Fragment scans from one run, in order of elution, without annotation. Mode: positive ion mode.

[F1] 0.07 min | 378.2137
mz_array = [92.886, 97.065, 99.044, 115.075, 141.092, 160.178, 204.780, 275.858, 326.205, 358.681]
intensity_array = [312, 999, 977, 538, 458, 432, 386, 394, 375, 395]

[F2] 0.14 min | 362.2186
mz_array = [99.037, 101.081, 113.022, 115.008, 123.124, 153.148, 157.137, 181.171, 271.184, 285.233, 295.286, 299.097, 301.187, 302.141, 303.212, 327.138, 344.195, 345.112]
intensity_array = [187, 70, 113, 50, 81, 40, 104, 40, 50, 76, 37, 59, 55, 128, 38, 144, 237, 999]

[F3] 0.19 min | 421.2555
mz_array = [123.142, 153.129, 245.203, 291.156, 301.099, 319.225, 321.282, 333.090, 339.099, 359.281, 361.179, 363.253, 375.289, 377.068, 379.202, 385.299, 403.152, 404.219]
intensity_array = [72, 74, 79, 64, 106, 71, 64, 124, 102, 58, 283, 167, 163, 128, 60, 158, 999, 265]

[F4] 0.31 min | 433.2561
mz_array = [211.068, 271.189, 275.220, 289.354, 313.149, 321.032, 322.909, 334.938, 345.124, 359.400, 373.193, 375.137, 387.319, 389.265, 397.313, 398.346, 415.200, 416.304]
intensity_array = [101, 123, 153, 129, 153, 211, 245, 97, 330, 126, 396, 192, 172, 163, 100, 176, 810, 999]

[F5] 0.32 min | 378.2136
mz_array = [97.065, 99.044, 101.060, 115.075, 117.882, 141.091, 192.876, 225.149, 266.309, 272.778, 351.965, 360.111, 360.190]
intensity_array = [771, 999, 550, 912, 412, 630, 404, 381, 422, 400, 410, 507, 548]

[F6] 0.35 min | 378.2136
mz_array = [95.072, 97.083, 99.010, 100.852, 111.134, 113.085, 115.095, 123.101, 157.089, 159.108, 248.246, 315.018, 318.224, 327.040, 336.253, 343.124, 360.283, 361.191]
intensity_array = [130, 326, 388, 176, 238, 132, 481, 285, 182, 152, 174, 284, 254, 136, 159, 461, 999, 852]

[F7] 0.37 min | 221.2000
mz_array = [109.123, 111.116, 113.110, 123.119, 133.173, 139.175, 143.028, 147.125, 151.169, 161.120, 163.169, 175.168, 177.194, 179.142, 185.223, 193.131, 203.132, 203.998]
intensity_array = [39, 76, 75, 68, 37, 28, 39, 26, 40, 256, 159, 235, 49, 182, 35, 172, 999, 78]

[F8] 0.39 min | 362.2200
mz_array = [97.090, 99.015, 111.146, 113.092, 123.106, 157.028, 215.188, 232.121, 285.134, 299.172, 302.254, 303.020, 305.017, 319.300, 327.109, 344.328, 345.175, 362.220]
intensity_array = [103, 112, 51, 130, 64, 103, 45, 49, 47, 76, 124, 51, 47, 50, 232, 243, 999, 236]

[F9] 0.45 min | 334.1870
mz_array = [97.087, 99.095, 101.065, 109.001, 111.068, 113.083, 115.049, 123.123, 141.045, 149.000, 157.111, 167.118, 169.104, 171.062, 267.152, 299.178, 316.084, 317.079]
intensity_array = [343, 202, 386, 228, 195, 280, 283, 191, 149, 226, 139, 201, 303, 375, 99, 240, 284, 999]

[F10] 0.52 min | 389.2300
mz_array = [123.032, 207.217, 225.123, 247.059, 269.206, 275.154, 289.107, 307.012, 327.060, 329.106, 331.119, 333.013, 345.055, 353.272, 354.132, 361.262, 371.237, 372.110]
intensity_array = [68, 68, 95, 71, 122, 62, 118, 127, 60, 190, 133, 84, 135, 102, 120, 73, 999, 678]

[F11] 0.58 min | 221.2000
mz_array = [95.080, 113.129, 119.154, 125.140, 133.155, 135.060, 137.147, 147.177, 151.140, 161.155, 163.055, 175.184, 177.222, 179.110, 193.228, 203.096, 204.093]
intensity_array = [21, 79, 34, 42, 53, 44, 47, 86, 43, 192, 154, 286, 52, 219, 67, 999, 22]

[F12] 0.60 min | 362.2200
mz_array = [99.089, 101.134, 111.104, 115.117, 123.141, 139.178, 141.174, 157.110, 215.053, 232.033, 275.205, 285.207, 302.227, 303.186, 319.201, 327.188, 344.232, 345.210]
intensity_array = [100, 62, 70, 61, 53, 37, 73, 76, 34, 54, 35, 52, 46, 88, 63, 150, 191, 999]

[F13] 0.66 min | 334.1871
mz_array = [97.071, 99.072, 101.075, 109.049, 111.029, 113.149, 115.072, 123.165, 141.180, 149.100, 157.189, 167.145, 169.037, 171.095, 257.173, 299.169, 316.264, 317.146]
intensity_array = [365, 209, 378, 281, 206, 287, 285, 267, 158, 280, 258, 214, 380, 352, 149, 224, 402, 999]

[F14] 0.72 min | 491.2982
mz_array = [286.977, 295.026, 343.164, 345.078, 361.136, 371.076, 403.308, 406.997, 417.046, 431.167, 433.254, 445.243, 446.467, 447.367, 455.367, 456.296, 473.186, 474.367]
intensity_array = [90, 100, 107, 111, 145, 171, 252, 91, 150, 519, 250, 85, 94, 123, 151, 139, 999, 511]

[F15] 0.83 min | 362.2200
mz_array = [99.099, 101.141, 113.026, 115.068, 123.038, 157.119, 232.158, 277.122, 285.229, 298.679, 301.215, 302.257, 303.046, 317.218, 319.149, 327.001, 344.255, 345.132]
intensity_array = [120, 61, 80, 48, 50, 104, 51, 66, 78, 38, 55, 70, 84, 60, 73, 190, 332, 999]

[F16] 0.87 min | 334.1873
mz_array = [97.072, 99.057, 101.062, 109.128, 111.147, 113.068, 115.128, 139.015, 149.118, 157.116, 167.035, 169.120, 171.054, 204.147, 257.189, 299.187, 316.262, 317.119]
intensity_array = [496, 241, 391, 186, 153, 277, 245, 145, 163, 238, 215, 317, 362, 156, 148, 241, 380, 999]

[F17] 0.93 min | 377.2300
mz_array = [135.030, 232.975, 251.272, 257.221, 292.975, 299.116, 303.136, 305.289, 317.075, 319.170, 331.326, 333.120, 335.173, 341.306, 342.291, 349.228, 359.229, 360.139]
intensity_array = [59, 49, 54, 54, 68, 50, 108, 112, 226, 143, 148, 98, 53, 164, 60, 66, 999, 317]

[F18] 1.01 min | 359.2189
mz_array = [137.123, 183.149, 213.013, 227.217, 255.041, 271.233, 285.214, 298.015, 299.138, 301.189, 303.160, 313.262, 315.143, 317.246, 323.229, 324.209, 341.202, 342.247]
intensity_array = [154, 170, 108, 125, 251, 335, 130, 127, 300, 157, 171, 339, 158, 117, 185, 109, 999, 730]

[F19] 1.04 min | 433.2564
mz_array = [141.141, 275.097, 289.332, 313.161, 318.992, 320.921, 322.900, 334.968, 345.184, 359.072, 373.180, 375.204, 387.391, 389.095, 397.155, 398.112, 415.182, 416.204]
intensity_array = [244, 118, 107, 147, 137, 269, 155, 149, 251, 108, 428, 171, 203, 190, 156, 123, 999, 601]

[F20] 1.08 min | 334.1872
mz_array = [97.070, 99.138, 101.011, 109.102, 111.133, 113.146, 115.063, 123.115, 149.103, 155.182, 157.105, 167.079, 169.057, 171.113, 271.066, 299.137, 316.245, 317.158]
intensity_array = [383, 178, 444, 145, 166, 260, 280, 115, 225, 140, 176, 134, 236, 324, 97, 222, 264, 999]

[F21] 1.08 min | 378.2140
mz_array = [97.065, 99.044, 101.058, 113.059, 115.075, 123.081, 131.071, 131.139, 142.100, 149.141, 202.099, 209.865, 329.225]
intensity_array = [999, 941, 458, 804, 713, 507, 489, 464, 456, 375, 427, 367, 493]

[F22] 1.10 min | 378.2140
mz_array = [95.108, 97.072, 99.131, 111.130, 113.126, 123.006, 139.047, 141.120, 157.094, 248.175, 288.081, 315.251, 318.081, 320.084, 334.147, 343.178, 360.224, 361.224]
intensity_array = [114, 207, 374, 222, 304, 112, 111, 187, 171, 257, 113, 139, 206, 192, 133, 366, 999, 781]

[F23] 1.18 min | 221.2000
mz_array = [111.137, 121.148, 125.103, 127.054, 137.179, 147.184, 149.124, 159.201, 161.150, 163.139, 165.147, 175.206, 177.141, 179.088, 193.135, 203.198, 204.092, 219.232]
intensity_array = [54, 40, 52, 37, 37, 68, 94, 57, 213, 162, 41, 290, 72, 277, 116, 999, 54, 48]

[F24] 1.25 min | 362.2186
mz_array = [97.107, 99.099, 101.112, 112.993, 115.125, 123.148, 141.059, 157.145, 215.195, 267.229, 285.212, 299.262, 302.332, 303.234, 317.192, 327.144, 344.269, 345.251]
intensity_array = [74, 125, 68, 93, 48, 44, 29, 41, 36, 50, 40, 41, 51, 65, 61, 121, 124, 999]

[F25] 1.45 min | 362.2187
mz_array = [97.133, 99.099, 113.119, 115.128, 123.043, 157.114, 232.203, 275.227, 277.158, 285.090, 299.116, 302.174, 317.179, 319.170, 326.265, 327.213, 344.158, 345.196]
intensity_array = [116, 126, 83, 52, 65, 89, 49, 43, 49, 95, 72, 171, 84, 49, 66, 147, 194, 999]

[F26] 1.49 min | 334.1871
mz_array = [97.025, 99.136, 101.079, 109.054, 113.075, 115.086, 123.111, 141.060, 149.016, 157.166, 169.157, 171.078, 204.217, 257.149, 274.147, 299.159, 316.246, 317.182]
intensity_array = [309, 190, 287, 183, 271, 244, 109, 123, 222, 138, 246, 435, 107, 105, 81, 130, 399, 999]

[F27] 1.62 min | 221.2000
mz_array = [111.073, 123.166, 125.024, 135.085, 139.160, 161.173, 163.187, 165.174, 175.187, 177.141, 179.150, 185.161, 193.166, 203.174, 204.146]
intensity_array = [39, 20, 36, 22, 78, 164, 251, 63, 185, 111, 162, 45, 107, 999, 74]

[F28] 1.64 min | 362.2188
mz_array = [97.033, 99.136, 111.124, 113.140, 123.089, 141.136, 157.147, 181.205, 211.145, 285.169, 299.205, 302.330, 303.124, 317.326, 319.228, 327.158, 344.048, 345.178]
intensity_array = [75, 125, 57, 116, 57, 41, 92, 39, 39, 43, 68, 53, 43, 56, 52, 125, 187, 999]

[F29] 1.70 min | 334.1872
mz_array = [99.104, 101.072, 109.052, 111.061, 113.104, 115.153, 123.132, 130.999, 139.167, 141.074, 149.102, 157.109, 167.193, 169.202, 171.129, 299.229, 316.287, 317.173]
intensity_array = [163, 323, 267, 151, 239, 215, 129, 145, 106, 117, 204, 122, 182, 284, 400, 126, 193, 999]

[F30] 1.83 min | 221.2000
mz_array = [109.009, 113.098, 123.032, 125.073, 147.149, 159.137, 161.118, 162.104, 163.196, 165.205, 177.192, 178.208, 193.198, 203.209, 204.204]
intensity_array = [78, 73, 51, 61, 71, 35, 254, 43, 202, 56, 90, 22, 161, 999, 61]

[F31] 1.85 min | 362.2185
mz_array = [97.067, 99.088, 113.129, 115.077, 141.123, 152.873, 157.163, 211.034, 232.259, 271.090, 285.150, 299.209, 303.159, 317.284, 319.047, 327.285, 344.267, 345.181]
intensity_array = [110, 186, 157, 46, 58, 43, 80, 43, 45, 39, 60, 66, 46, 55, 77, 186, 173, 999]

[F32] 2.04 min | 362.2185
mz_array = [99.054, 101.063, 111.062, 113.080, 115.142, 141.150, 157.147, 183.232, 232.216, 239.267, 285.224, 295.224, 299.150, 302.235, 317.177, 327.303, 344.237, 345.179]
intensity_array = [162, 75, 34, 110, 41, 44, 122, 34, 52, 30, 46, 33, 87, 65, 64, 203, 188, 999]

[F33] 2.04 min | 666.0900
mz_array = [221.028, 264.093, 421.159, 441.046, 450.116, 467.110, 469.132, 485.122, 531.074, 549.084, 551.098, 569.059, 595.043, 613.046, 631.057, 649.073]
intensity_array = [68, 38, 130, 36, 34, 61, 32, 877, 283, 999, 81, 43, 25, 450, 456, 38]

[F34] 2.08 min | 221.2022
mz_array = [107.142, 113.135, 119.093, 123.104, 125.079, 133.111, 135.147, 152.145, 155.087, 157.141, 165.093, 175.171, 179.195, 189.115, 193.182, 194.089, 203.149, 204.110]
intensity_array = [24, 57, 32, 57, 61, 84, 30, 28, 37, 86, 45, 272, 105, 24, 159, 23, 999, 46]

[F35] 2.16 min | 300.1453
mz_array = [223.112, 237.134, 240.267, 254.121, 264.066, 265.037, 282.134, 283.098]
intensity_array = [49, 56, 82, 83, 52, 161, 598, 999]

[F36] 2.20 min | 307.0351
mz_array = [127.019, 151.077, 181.073, 195.064, 261.150, 289.142, 290.197]
intensity_array = [304, 43, 999, 95, 22, 125, 22]

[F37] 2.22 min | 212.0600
mz_array = [104.127, 138.162, 141.164, 152.140, 153.164, 166.175, 168.166, 170.102, 175.131, 176.064, 180.145, 184.058, 193.063, 194.099, 195.078]
intensity_array = [42, 36, 30, 100, 50, 135, 37, 42, 24, 43, 78, 104, 145, 999, 842]

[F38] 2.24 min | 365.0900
mz_array = [166.113, 197.076, 203.066, 245.095, 301.161, 305.164, 307.123, 319.191, 320.182, 321.311, 329.220, 330.217, 332.068, 333.078, 337.197, 346.344, 347.201, 348.109]
intensity_array = [80, 90, 71, 92, 89, 95, 177, 200, 106, 73, 195, 80, 84, 193, 97, 163, 999, 163]

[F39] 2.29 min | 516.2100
mz_array = [114.067, 221.981, 355.031, 357.956, 387.106, 401.216, 481.170]
intensity_array = [261, 30, 52, 22, 28, 999, 101]

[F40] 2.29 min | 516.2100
mz_array = [113.950, 196.107, 371.140, 373.031, 385.192, 387.075, 401.233, 439.359, 453.185, 463.325, 480.524, 481.278, 483.096, 484.270, 497.172, 498.319, 499.241, 507.496]
intensity_array = [58, 26, 39, 90, 36, 28, 422, 25, 39, 53, 77, 187, 24, 76, 30, 204, 999, 24]

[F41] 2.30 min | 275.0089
mz_array = [83.070, 163.015, 177.058, 187.233, 201.181, 211.135, 215.169, 217.163, 219.138, 229.267, 231.089, 233.139, 239.057, 243.055, 247.201, 256.229, 257.207, 258.136]
intensity_array = [203, 152, 202, 76, 64, 49, 115, 56, 59, 147, 67, 81, 118, 146, 178, 74, 999, 316]

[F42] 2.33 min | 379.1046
mz_array = [112.843, 127.016, 151.016, 160.917, 181.027, 195.042, 231.894, 238.125, 239.128, 246.802, 253.047, 281.113, 281.134, 289.026, 307.035, 321.051, 330.383]
intensity_array = [26, 215, 65, 31, 618, 235, 29, 134, 46, 43, 76, 29, 29, 71, 999, 111, 29]

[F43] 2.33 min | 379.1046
mz_array = [177.127, 238.094, 239.189, 253.140, 307.010, 319.198, 321.027, 333.177, 334.321, 335.219, 336.168, 343.232, 346.229, 347.097, 360.277, 361.097, 362.158, 370.668]
intensity_array = [45, 232, 67, 137, 772, 72, 784, 179, 65, 114, 45, 49, 46, 169, 63, 999, 62, 578]

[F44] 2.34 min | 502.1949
mz_array = [114.029, 144.154, 195.026, 307.121, 308.103, 376.196, 387.192, 389.122, 427.308, 444.513, 445.171, 446.109, 466.171, 467.268, 470.196, 484.309, 485.185, 493.783]
intensity_array = [263, 36, 67, 71, 40, 27, 367, 44, 36, 35, 104, 235, 51, 264, 98, 209, 999, 67]

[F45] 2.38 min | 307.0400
mz_array = [127.023, 151.127, 167.138, 179.066, 181.007, 195.035, 219.201, 243.282, 247.190, 261.277, 264.169, 271.213, 275.155, 277.088, 279.321, 288.225, 289.172, 290.175]
intensity_array = [316, 34, 26, 28, 999, 130, 26, 32, 30, 68, 26, 48, 38, 26, 32, 39, 336, 54]

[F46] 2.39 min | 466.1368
mz_array = [114.067, 127.016, 179.048, 197.058, 227.069, 353.077, 393.088]
intensity_array = [999, 161, 24, 85, 544, 73, 45]

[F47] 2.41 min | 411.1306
mz_array = [102.131, 114.066, 127.016, 131.898, 133.034, 155.823, 181.026, 197.058, 227.069, 353.076, 354.430, 368.229]
intensity_array = [32, 86, 291, 34, 38, 32, 42, 169, 999, 191, 34, 500]

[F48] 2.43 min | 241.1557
mz_array = [89.119, 109.146, 133.092, 135.153, 153.161, 159.187, 171.189, 179.123, 181.023, 182.216, 183.175, 195.154, 198.016, 205.120, 206.138, 209.129, 213.128, 223.115]
intensity_array = [28, 25, 63, 61, 25, 38, 32, 29, 999, 27, 58, 77, 525, 66, 30, 72, 34, 350]

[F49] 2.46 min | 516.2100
mz_array = [104.992, 105.996, 186.996, 187.999, 188.042, 268.999, 270.003, 401.216, 481.180]
intensity_array = [434, 80, 999, 520, 32, 360, 345, 135, 23]

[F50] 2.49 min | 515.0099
mz_array = [104.993, 186.996, 269.000]
intensity_array = [324, 999, 509]

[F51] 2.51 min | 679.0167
mz_array = [104.992, 186.996, 269.000]
intensity_array = [101, 471, 999]

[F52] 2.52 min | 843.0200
mz_array = [514.980, 597.096, 678.949, 760.975]
intensity_array = [137, 40, 999, 362]

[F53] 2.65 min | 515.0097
mz_array = [104.993, 186.996, 269.000]
intensity_array = [314, 999, 503]

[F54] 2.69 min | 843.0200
mz_array = [515.043, 597.060, 678.389, 679.081, 761.032]
intensity_array = [150, 51, 124, 999, 419]

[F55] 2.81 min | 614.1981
mz_array = [104.993, 186.996, 204.181, 269.000, 286.185, 368.188]
intensity_array = [494, 999, 603, 413, 830, 468]

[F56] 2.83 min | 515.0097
mz_array = [104.992, 186.996, 269.000]
intensity_array = [326, 999, 462]

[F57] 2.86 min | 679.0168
mz_array = [104.993, 128.954, 186.996, 269.000, 292.962]
intensity_array = [110, 90, 486, 999, 28]

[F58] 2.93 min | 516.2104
mz_array = [253.158, 255.129, 327.229, 353.081, 387.221, 401.353, 402.224, 429.337, 430.986, 435.114, 457.336, 464.246, 473.194, 481.900, 485.208, 499.270, 500.156, 511.399]
intensity_array = [54, 45, 45, 42, 103, 49, 959, 54, 52, 147, 42, 72, 48, 184, 89, 251, 999, 52]

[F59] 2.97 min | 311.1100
mz_array = [80.004, 123.042, 181.142, 186.077, 197.083, 201.058, 210.113, 211.030, 223.214, 237.016, 243.132, 251.080, 253.129, 261.122, 275.130, 278.153, 279.094, 293.182]
intensity_array = [73, 78, 93, 656, 33, 210, 38, 999, 66, 86, 79, 140, 71, 38, 409, 74, 283, 336]

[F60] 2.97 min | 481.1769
mz_array = [151.016, 181.027, 189.032, 245.095, 301.158, 369.052, 425.115, 481.177]
intensity_array = [34, 353, 212, 545, 23, 124, 999, 223]

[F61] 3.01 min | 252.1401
mz_array = [191.130, 192.103, 193.148, 219.130, 220.117, 225.208, 234.136, 252.143]
intensity_array = [45, 83, 35, 611, 999, 34, 32, 217]

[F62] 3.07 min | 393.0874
mz_array = [333.155, 337.020, 375.226, 393.092]
intensity_array = [27, 999, 54, 864]

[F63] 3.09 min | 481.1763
mz_array = [128.954, 151.016, 181.027, 189.032, 195.042, 245.095, 301.158, 369.051, 425.114, 481.174]
intensity_array = [25, 34, 340, 197, 22, 502, 20, 116, 999, 201]

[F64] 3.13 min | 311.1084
mz_array = [80.058, 128.057, 181.078, 185.090, 186.104, 201.138, 210.129, 211.085, 223.199, 237.208, 243.138, 251.166, 253.181, 261.177, 275.165, 278.219, 279.140, 293.252]
intensity_array = [70, 41, 33, 23, 635, 174, 29, 999, 26, 31, 56, 50, 23, 28, 338, 37, 214, 217]

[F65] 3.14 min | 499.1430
mz_array = [189.032, 198.993, 213.009, 245.095, 331.088, 387.018, 443.081, 499.143]
intensity_array = [195, 162, 105, 275, 29, 303, 999, 110]

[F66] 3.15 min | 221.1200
mz_array = [97.005, 161.103, 163.113, 164.102, 175.113, 179.107, 180.097, 181.104, 188.090, 189.097, 190.105, 203.108, 203.144, 221.123]
intensity_array = [12, 25, 9, 50, 11, 11, 22, 16, 10, 344, 18, 11, 9, 999]

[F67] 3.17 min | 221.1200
mz_array = [111.145, 113.080, 123.091, 125.164, 147.131, 159.132, 161.178, 163.141, 164.129, 165.086, 175.159, 177.222, 179.167, 185.154, 189.196, 193.202, 203.206, 204.119]
intensity_array = [49, 58, 41, 46, 58, 49, 134, 140, 121, 58, 144, 74, 139, 42, 534, 170, 999, 58]

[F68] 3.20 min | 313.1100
mz_array = [164.102, 181.084, 186.084, 187.087, 201.095, 211.079, 217.092, 222.107, 229.090, 243.104, 248.112, 249.118, 261.117, 275.131, 280.135, 281.145, 294.264, 313.107]
intensity_array = [68, 91, 632, 77, 219, 215, 253, 123, 37, 28, 43, 999, 32, 63, 35, 319, 81, 547]

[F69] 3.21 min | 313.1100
mz_array = [181.068, 183.091, 186.099, 201.157, 211.053, 212.081, 249.107, 253.199, 275.188, 276.098, 280.190, 281.117, 294.247, 295.219]
intensity_array = [26, 26, 139, 49, 202, 23, 177, 26, 68, 20, 47, 999, 30, 62]

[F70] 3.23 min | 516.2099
mz_array = [401.243, 445.105, 463.135, 481.243, 497.868, 499.157]
intensity_array = [921, 21, 44, 101, 47, 999]

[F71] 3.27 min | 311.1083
mz_array = [80.047, 123.039, 181.165, 186.066, 201.037, 211.047, 223.065, 237.172, 242.210, 243.217, 251.207, 252.280, 253.113, 265.252, 275.056, 278.162, 279.147, 293.217]
intensity_array = [72, 73, 62, 616, 220, 999, 93, 78, 63, 87, 137, 71, 114, 81, 518, 56, 249, 927]

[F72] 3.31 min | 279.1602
mz_array = [123.121, 137.145, 148.989, 151.148, 177.176, 191.180, 205.065, 215.156, 217.120, 219.162, 221.029, 223.214, 233.165, 237.167, 243.174, 247.098, 251.202, 261.142]
intensity_array = [37, 33, 179, 40, 32, 52, 999, 39, 30, 96, 142, 48, 112, 47, 90, 343, 44, 673]

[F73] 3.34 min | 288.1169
mz_array = [104.071, 106.086, 159.086, 163.095, 164.102, 165.108, 187.081, 219.108, 220.114, 229.064]
intensity_array = [22, 38, 69, 48, 999, 138, 99, 215, 76, 22]

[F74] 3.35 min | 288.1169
mz_array = [104.125, 106.139, 163.108, 164.110, 165.184, 219.103, 220.092, 227.187, 251.164, 252.144, 253.176, 255.096, 256.077, 269.271, 270.225, 271.144]
intensity_array = [37, 43, 28, 530, 101, 865, 340, 23, 105, 341, 131, 662, 999, 30, 114, 97]

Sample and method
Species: Homo sapiens
Mass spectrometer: LTQ Velos ETD
Study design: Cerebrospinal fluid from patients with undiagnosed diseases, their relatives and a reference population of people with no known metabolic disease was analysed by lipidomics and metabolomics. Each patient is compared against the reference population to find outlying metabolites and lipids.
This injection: clinical group: reference population, no known metabolic disease; method: LC-MS/MS lipidomics, positive mode; material: cerebrospinal fluid
Project: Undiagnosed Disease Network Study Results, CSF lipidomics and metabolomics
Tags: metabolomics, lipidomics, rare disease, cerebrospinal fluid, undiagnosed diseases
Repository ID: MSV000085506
